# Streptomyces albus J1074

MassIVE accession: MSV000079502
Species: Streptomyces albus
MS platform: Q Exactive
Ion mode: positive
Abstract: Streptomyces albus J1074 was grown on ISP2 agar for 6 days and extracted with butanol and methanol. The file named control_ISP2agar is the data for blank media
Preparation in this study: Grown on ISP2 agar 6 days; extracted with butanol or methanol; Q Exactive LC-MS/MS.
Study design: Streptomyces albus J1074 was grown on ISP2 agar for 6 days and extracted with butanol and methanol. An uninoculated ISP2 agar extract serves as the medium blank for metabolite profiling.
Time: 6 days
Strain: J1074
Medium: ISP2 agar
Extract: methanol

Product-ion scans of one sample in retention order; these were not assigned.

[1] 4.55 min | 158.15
strong (>30%): 158.1539
medium (5-30%): 102.0917 125.0026 106.9922
weak (<5%): 97.0081

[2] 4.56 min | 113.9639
strong (>30%): 90.9482 113.9640
medium (5-30%): 96.0814 91.0014 108.9586

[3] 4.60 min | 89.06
strong (>30%): 87.0045

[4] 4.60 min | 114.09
strong (>30%): 114.0916 90.9482
medium (5-30%): 91.0015
weak (<5%): 96.0811 108.9585

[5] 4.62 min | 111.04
strong (>30%): 88.0047
medium (5-30%): 97.0100 87.0046 93.0703

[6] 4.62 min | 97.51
strong (>30%): 86.0069
medium (5-30%): 88.9529 90.9481

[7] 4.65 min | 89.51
strong (>30%): 87.0045

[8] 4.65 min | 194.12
strong (>30%): 194.1174 135.0440
medium (5-30%): 170.9729 141.9703
weak (<5%): 82.9337 107.0491 142.9784 188.9244

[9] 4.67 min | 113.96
strong (>30%): 90.9482 113.9639
medium (5-30%): 96.0810 91.0015 108.9586

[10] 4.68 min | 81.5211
strong (>30%): 81.0175 81.0704
weak (<5%): 81.0453

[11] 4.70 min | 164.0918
strong (>30%): 84.0449 146.0811
medium (5-30%): 128.0707 113.9639 140.9820 88.0398 98.0603 87.0445
weak (<5%): 85.0289 139.9821 102.0552

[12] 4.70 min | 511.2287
strong (>30%): 164.0340 127.0754 237.0869
medium (5-30%): 136.0392 265.0817 102.0553 209.0922 182.0450 120.0657
weak (<5%): 219.0757 81.0703

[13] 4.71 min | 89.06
strong (>30%): 87.0046

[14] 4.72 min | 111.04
strong (>30%): 88.0048
medium (5-30%): 97.0100 87.0047 93.0705

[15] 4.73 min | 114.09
strong (>30%): 114.0916 90.9482
weak (<5%): 96.0813 91.0012 108.9585 81.9964

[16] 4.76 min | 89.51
strong (>30%): 87.0046

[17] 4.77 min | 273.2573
strong (>30%): 273.2576 149.1324 95.0860 109.1015 163.1480 121.1014 123.1170 81.0705 217.1949 135.1168 107.0859 161.1324 177.1636 203.1793

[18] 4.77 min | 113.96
strong (>30%): 90.9482
medium (5-30%): 91.0016 96.0812 108.9583
weak (<5%): 91.0578

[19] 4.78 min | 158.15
strong (>30%): 158.1539
medium (5-30%): 102.0917 125.0026 106.9924
weak (<5%): 97.0082

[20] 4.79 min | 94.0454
strong (>30%): 82.0143
medium (5-30%): 80.0350 92.0000

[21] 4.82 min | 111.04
strong (>30%): 88.0047 97.0099
medium (5-30%): 87.0046

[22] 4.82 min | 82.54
strong (>30%): 80.0350

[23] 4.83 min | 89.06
strong (>30%): 87.0046

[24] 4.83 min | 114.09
strong (>30%): 114.0916 90.9482
medium (5-30%): 96.0812
weak (<5%): 91.0017 108.9585 81.9965

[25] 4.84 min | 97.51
strong (>30%): 86.0070
medium (5-30%): 88.9534

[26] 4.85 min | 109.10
strong (>30%): 109.1015 86.0070 81.0704
weak (<5%): 107.0857

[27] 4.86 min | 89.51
strong (>30%): 87.0046

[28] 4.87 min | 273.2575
strong (>30%): 149.1324 109.1015 273.2575 95.0860 123.1169 163.1480 121.1013 217.1949 81.0704 107.0858 135.1168 177.1638 203.1795 161.1324

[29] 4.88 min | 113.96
strong (>30%): 90.9482 113.9639
medium (5-30%): 91.0014 96.0810 108.9589

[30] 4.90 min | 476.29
strong (>30%): 476.2924
medium (5-30%): 461.7936 462.2926 405.2505 405.7522
weak (<5%): 467.2818 363.7148 420.2563 419.7480 467.7777 345.7154 426.2672 294.8517 242.1205

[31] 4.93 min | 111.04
strong (>30%): 88.0047
medium (5-30%): 97.0100 87.0046 93.0704

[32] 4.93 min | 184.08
strong (>30%): 106.0372 105.0338 184.0838

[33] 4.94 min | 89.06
strong (>30%): 87.0045

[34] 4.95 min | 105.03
strong (>30%): 105.0339 95.0496
medium (5-30%): 81.0341

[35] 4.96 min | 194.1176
strong (>30%): 194.1175 135.0440
medium (5-30%): 170.9732 141.9703
weak (<5%): 138.0333 82.9339 166.0860 156.9582

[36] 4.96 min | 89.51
strong (>30%): 87.0045

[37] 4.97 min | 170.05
strong (>30%): 128.9508 147.0384
medium (5-30%): 85.9782 111.9853 165.0071 111.0174 86.0425

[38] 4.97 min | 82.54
strong (>30%): 80.0349
medium (5-30%): 80.4391

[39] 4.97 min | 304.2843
strong (>30%): 304.2844 256.2633
medium (5-30%): 122.0813
weak (<5%): 118.0864 286.2740 88.0762

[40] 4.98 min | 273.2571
strong (>30%): 149.1324 95.0860 273.2575 109.1016 81.0704 163.1481 123.1170 121.1013 217.1948 135.1170 107.0858 161.1323 203.1794 189.1635

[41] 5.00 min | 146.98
strong (>30%): 123.9645
medium (5-30%): 105.9541 124.0151
weak (<5%): 146.9804

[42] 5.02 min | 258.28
strong (>30%): 258.2791
medium (5-30%): 85.1018 140.0682 141.0715
weak (<5%): 167.0541 146.9952 80.9147

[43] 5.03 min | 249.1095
strong (>30%): 249.1096 161.0961
medium (5-30%): 150.0675 160.1247

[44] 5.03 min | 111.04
strong (>30%): 88.0048
medium (5-30%): 97.0100 87.0044 93.0705

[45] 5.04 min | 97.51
strong (>30%): 86.0070
medium (5-30%): 82.8908

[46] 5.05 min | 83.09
strong (>30%): 83.0497 83.0609 83.0861 82.0144
medium (5-30%): 83.0152

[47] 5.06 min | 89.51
strong (>30%): 87.0045

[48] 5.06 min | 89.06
strong (>30%): 87.0045

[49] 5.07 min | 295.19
strong (>30%): 221.1171 85.0290 193.1223 175.1121
medium (5-30%): 101.0239 139.1119 203.1067 239.1272 165.0545 83.0862 133.1009 179.1071 161.0966 137.0967

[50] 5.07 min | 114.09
strong (>30%): 114.0916 90.9482
medium (5-30%): 91.0015
weak (<5%): 96.0812 108.9585

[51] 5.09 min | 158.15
strong (>30%): 158.1539
medium (5-30%): 102.0917 106.9922 125.0026

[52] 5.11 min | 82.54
strong (>30%): 80.0350

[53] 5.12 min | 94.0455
strong (>30%): 82.0143
medium (5-30%): 80.0349

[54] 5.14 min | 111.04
strong (>30%): 88.0047 97.0099
medium (5-30%): 87.0044 93.0703

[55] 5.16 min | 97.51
strong (>30%): 86.0069
medium (5-30%): 88.9530

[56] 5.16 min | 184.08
strong (>30%): 106.0371 105.0338 184.0835
medium (5-30%): 101.9503 113.9638

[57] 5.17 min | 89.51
strong (>30%): 87.0045

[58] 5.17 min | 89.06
strong (>30%): 87.0045

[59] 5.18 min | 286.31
strong (>30%): 286.3099 268.2991 85.1015
weak (<5%): 83.0863 97.1014 107.9142 272.0465

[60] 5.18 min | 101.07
strong (>30%): 83.0497
medium (5-30%): 101.0715 89.0026 98.0076

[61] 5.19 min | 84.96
strong (>30%): 84.9602
medium (5-30%): 85.0289 85.0652
weak (<5%): 85.0515 85.0401

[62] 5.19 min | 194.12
strong (>30%): 194.1174 135.0439
medium (5-30%): 141.9703 170.9730
weak (<5%): 142.9776 188.9228

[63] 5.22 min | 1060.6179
strong (>30%): 1060.6157
medium (5-30%): 1016.5995 1032.6150
weak (<5%): 407.4991 132.1187 338.0983 608.5266 243.2429

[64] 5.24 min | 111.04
strong (>30%): 88.0047 97.0100
medium (5-30%): 87.0045

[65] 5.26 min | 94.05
strong (>30%): 82.0143
medium (5-30%): 80.0348

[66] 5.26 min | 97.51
strong (>30%): 86.0070
medium (5-30%): 88.9529

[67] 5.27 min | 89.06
strong (>30%): 87.0045

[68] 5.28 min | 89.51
strong (>30%): 87.0045

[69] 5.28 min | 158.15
strong (>30%): 158.1539
medium (5-30%): 102.0917 125.0026 106.9926
weak (<5%): 97.0079 121.0287 116.1066 103.0072 107.1471 149.0602

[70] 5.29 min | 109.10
strong (>30%): 109.1015 86.0070 81.0704
weak (<5%): 88.9527

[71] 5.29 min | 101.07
strong (>30%): 83.0497
medium (5-30%): 89.0024 101.0715 84.0895
weak (<5%): 90.0013

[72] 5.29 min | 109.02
strong (>30%): 86.0070 81.0704

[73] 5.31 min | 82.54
strong (>30%): 80.0350 80.0578

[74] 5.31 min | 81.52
strong (>30%): 81.0176 81.0705
medium (5-30%): 81.0454

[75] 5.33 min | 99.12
strong (>30%): 88.0048 81.0705 87.0046 97.0101

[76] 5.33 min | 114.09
strong (>30%): 114.0916 90.9482
weak (<5%): 91.0014 96.0813 108.9588

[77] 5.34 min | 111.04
strong (>30%): 88.0047 97.0099
medium (5-30%): 87.0045

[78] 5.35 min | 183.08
strong (>30%): 105.0338 113.9639
medium (5-30%): 183.0804 141.9586 131.9743 159.9690

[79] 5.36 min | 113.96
strong (>30%): 90.9481 113.9639
medium (5-30%): 91.0016 96.0812 108.9584 81.9963
weak (<5%): 91.0578

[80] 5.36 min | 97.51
strong (>30%): 86.0069
medium (5-30%): 90.9478 95.0118 84.0262

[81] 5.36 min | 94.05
strong (>30%): 82.0143
medium (5-30%): 80.0350

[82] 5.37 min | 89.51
strong (>30%): 87.0045

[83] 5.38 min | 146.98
strong (>30%): 123.9645
medium (5-30%): 105.9541 124.0151

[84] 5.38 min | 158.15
strong (>30%): 158.1538 102.0916
medium (5-30%): 125.0029 106.9924

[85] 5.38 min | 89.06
strong (>30%): 87.0045

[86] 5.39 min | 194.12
strong (>30%): 194.1174 135.0441
medium (5-30%): 170.9728 141.9700
weak (<5%): 107.0493 142.9782 82.9337

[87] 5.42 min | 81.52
strong (>30%): 81.0176 81.0705
medium (5-30%): 81.0455

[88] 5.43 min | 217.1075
strong (>30%): 155.0702 173.0808 111.0443 217.1055
medium (5-30%): 129.0699 89.0601 101.0601 129.0550 83.0496 130.0320 199.0954

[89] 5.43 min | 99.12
strong (>30%): 88.0046 81.0704 97.0097 87.0045
medium (5-30%): 90.9483

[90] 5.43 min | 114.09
strong (>30%): 114.0916 90.9482
medium (5-30%): 91.0016
weak (<5%): 96.0811 108.9585

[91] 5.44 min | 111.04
strong (>30%): 88.0047 97.0099
medium (5-30%): 87.0045
weak (<5%): 93.0703
